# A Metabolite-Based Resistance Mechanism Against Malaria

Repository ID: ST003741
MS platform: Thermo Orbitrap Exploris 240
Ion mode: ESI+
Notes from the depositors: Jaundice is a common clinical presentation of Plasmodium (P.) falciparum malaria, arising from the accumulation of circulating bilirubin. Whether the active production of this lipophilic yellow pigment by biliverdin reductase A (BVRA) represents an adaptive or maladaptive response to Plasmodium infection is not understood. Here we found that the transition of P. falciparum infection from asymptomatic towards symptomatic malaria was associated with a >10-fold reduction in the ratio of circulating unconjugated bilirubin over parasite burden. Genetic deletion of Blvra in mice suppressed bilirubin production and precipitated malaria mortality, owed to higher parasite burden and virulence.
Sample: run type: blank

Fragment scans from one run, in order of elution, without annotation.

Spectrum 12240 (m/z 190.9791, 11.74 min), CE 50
No.,mz,Relative
1,150.5221,999
2,114.2600,959
3,66.8244,934
4,60.7414,883

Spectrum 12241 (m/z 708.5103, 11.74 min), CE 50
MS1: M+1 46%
No.,mz,Relative
1,327.0776,999
2,495.2649,975
3,551.3286,729
4,85.1012,593
5,336.3845,549

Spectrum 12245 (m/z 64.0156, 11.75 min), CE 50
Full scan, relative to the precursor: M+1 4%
No.,mz,Relative
1,43.3604,999
2,48.0771,954
3,44.0103,920
4,49.4484,817

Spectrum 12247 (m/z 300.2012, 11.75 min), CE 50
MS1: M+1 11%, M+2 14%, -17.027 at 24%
No.,mz,Relative
1,207.0966,999
2,52.8390,880
3,78.5456,872
4,186.6128,827
5,241.9490,807
6,81.1376,762

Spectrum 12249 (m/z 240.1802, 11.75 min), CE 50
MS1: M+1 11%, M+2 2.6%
No.,mz,Relative
1,213.4779,999
2,160.6229,971
3,68.2838,959
4,85.6805,907
5,87.6435,843

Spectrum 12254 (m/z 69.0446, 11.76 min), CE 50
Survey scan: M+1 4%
No.,mz,Relative
1,69.0447,999
2,40.7319,95

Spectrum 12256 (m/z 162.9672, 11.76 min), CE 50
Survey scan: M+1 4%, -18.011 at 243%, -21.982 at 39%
No.,mz,Relative
1,63.3121,999
2,139.1475,986
3,65.3729,980
4,157.7742,965
5,121.2763,916
6,48.9875,865
7,49.6849,865
8,96.6093,847

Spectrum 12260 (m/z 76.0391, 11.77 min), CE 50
No.,mz,Relative
1,76.0394,999
2,44.4799,585
3,53.0818,579
4,58.3614,504

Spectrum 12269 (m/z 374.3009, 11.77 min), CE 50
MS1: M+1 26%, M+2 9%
No.,mz,Relative
1,167.7815,999
2,72.6540,988
3,197.4483,900

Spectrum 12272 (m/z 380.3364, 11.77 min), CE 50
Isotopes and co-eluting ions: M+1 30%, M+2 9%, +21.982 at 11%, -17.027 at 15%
No.,mz,Relative
1,182.5610,999
2,98.0646,947
3,207.2019,819
4,70.3367,799
5,56.7059,782
6,195.5597,752
7,66.6596,750

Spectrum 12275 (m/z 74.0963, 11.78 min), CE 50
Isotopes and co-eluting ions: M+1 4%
No.,mz,Relative
1,74.0964,999
2,46.0651,122

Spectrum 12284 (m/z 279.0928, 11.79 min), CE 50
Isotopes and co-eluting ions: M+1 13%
No.,mz,Relative
1,92.1898,999
2,130.1250,847
3,101.2837,763
4,125.7923,744

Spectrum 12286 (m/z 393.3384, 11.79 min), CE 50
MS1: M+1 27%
No.,mz,Relative
1,322.2548,999
2,63.4362,268

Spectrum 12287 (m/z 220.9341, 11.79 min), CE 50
No.,mz,Relative
1,52.5161,999
2,60.4324,954

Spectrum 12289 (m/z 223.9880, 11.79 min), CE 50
No.,mz,Relative
1,209.3600,999
2,199.1805,989

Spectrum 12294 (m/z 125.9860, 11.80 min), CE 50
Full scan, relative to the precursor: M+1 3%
No.,mz,Relative
1,84.9596,999
2,76.9287,799
3,44.1845,634
4,73.7787,614
5,54.8145,540

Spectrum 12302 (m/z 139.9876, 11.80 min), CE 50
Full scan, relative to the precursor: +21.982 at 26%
No.,mz,Relative
1,116.9718,999
2,49.4860,423
3,96.7589,393
4,59.0523,390
5,77.6030,377
6,43.8280,356

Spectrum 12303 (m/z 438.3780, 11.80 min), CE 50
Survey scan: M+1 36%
No.,mz,Relative
1,75.7812,999
2,95.9034,999
3,241.6304,977
4,120.0070,973

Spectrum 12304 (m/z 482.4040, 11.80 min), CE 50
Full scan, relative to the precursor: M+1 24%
No.,mz,Relative
1,88.6359,999
2,198.3388,989
3,89.0598,944
4,228.4355,827
5,91.0402,814
6,63.2872,794
7,258.2912,764
8,71.4732,741

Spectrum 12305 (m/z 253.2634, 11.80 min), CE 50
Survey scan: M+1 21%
No.,mz,Relative
1,253.2651,999
2,84.8260,278
3,76.2446,267
4,86.2404,267
5,95.0019,262
6,154.0147,260
7,242.5478,254
8,53.3080,227

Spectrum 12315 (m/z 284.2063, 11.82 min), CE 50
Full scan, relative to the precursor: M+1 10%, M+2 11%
No.,mz,Relative
1,261.7647,999
2,273.7785,897
3,160.2411,877
4,125.4268,837
5,64.6986,805
6,119.7707,739
7,68.0422,735

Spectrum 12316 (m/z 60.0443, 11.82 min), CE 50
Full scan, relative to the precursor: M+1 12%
No.,mz,Relative
1,60.0443,999
2,43.0178,344
3,42.0336,21
4,49.0604,8

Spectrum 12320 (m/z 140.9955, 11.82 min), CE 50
No.,mz,Relative
1,117.9700,999
2,58.9325,669
3,60.7655,486
4,88.4059,475
5,60.8282,467
6,56.1729,431
7,65.9578,406

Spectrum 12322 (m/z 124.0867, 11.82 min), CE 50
No.,mz,Relative
1,83.0605,999
2,124.0868,653
3,104.9427,642

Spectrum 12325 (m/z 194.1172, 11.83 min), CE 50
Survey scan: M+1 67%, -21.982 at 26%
No.,mz,Relative
1,135.0442,999
2,194.1175,886
3,58.0651,400
4,107.0493,188
5,163.0938,93

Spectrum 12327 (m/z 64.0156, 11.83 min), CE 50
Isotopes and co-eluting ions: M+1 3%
No.,mz,Relative
1,55.4426,999
2,54.3518,931
3,45.6995,920
4,54.3889,920
5,51.3221,890
6,44.1236,889
7,40.1517,870
8,40.0277,855
9,60.3388,843
10,52.1965,842
11,49.8964,840
12,43.5708,824
13,47.3785,823
14,47.8539,814
15,47.6738,805
16,53.3201,799
17,61.0529,796
18,53.0794,791

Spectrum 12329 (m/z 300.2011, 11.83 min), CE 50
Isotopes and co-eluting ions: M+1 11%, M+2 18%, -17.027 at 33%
No.,mz,Relative
1,233.2536,999
2,130.5794,962
3,181.6330,897
4,54.9212,834
5,52.3402,803
6,67.6130,749
7,140.9813,719

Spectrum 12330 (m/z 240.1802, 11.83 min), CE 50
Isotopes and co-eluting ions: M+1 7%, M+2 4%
No.,mz,Relative
1,85.0922,999
2,164.9126,868
3,94.1846,868
4,72.6047,866

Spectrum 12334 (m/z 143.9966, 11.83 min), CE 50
No.,mz,Relative
1,72.0809,999
2,72.5872,367
3,44.0494,335
4,75.3758,326
5,53.3135,320
6,77.8135,313
7,60.2327,301

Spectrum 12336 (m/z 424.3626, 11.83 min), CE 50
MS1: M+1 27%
No.,mz,Relative
1,91.4399,999
2,103.6107,988
3,96.1355,973
4,148.1188,956
5,69.1515,923
6,89.0597,913
7,146.2274,855
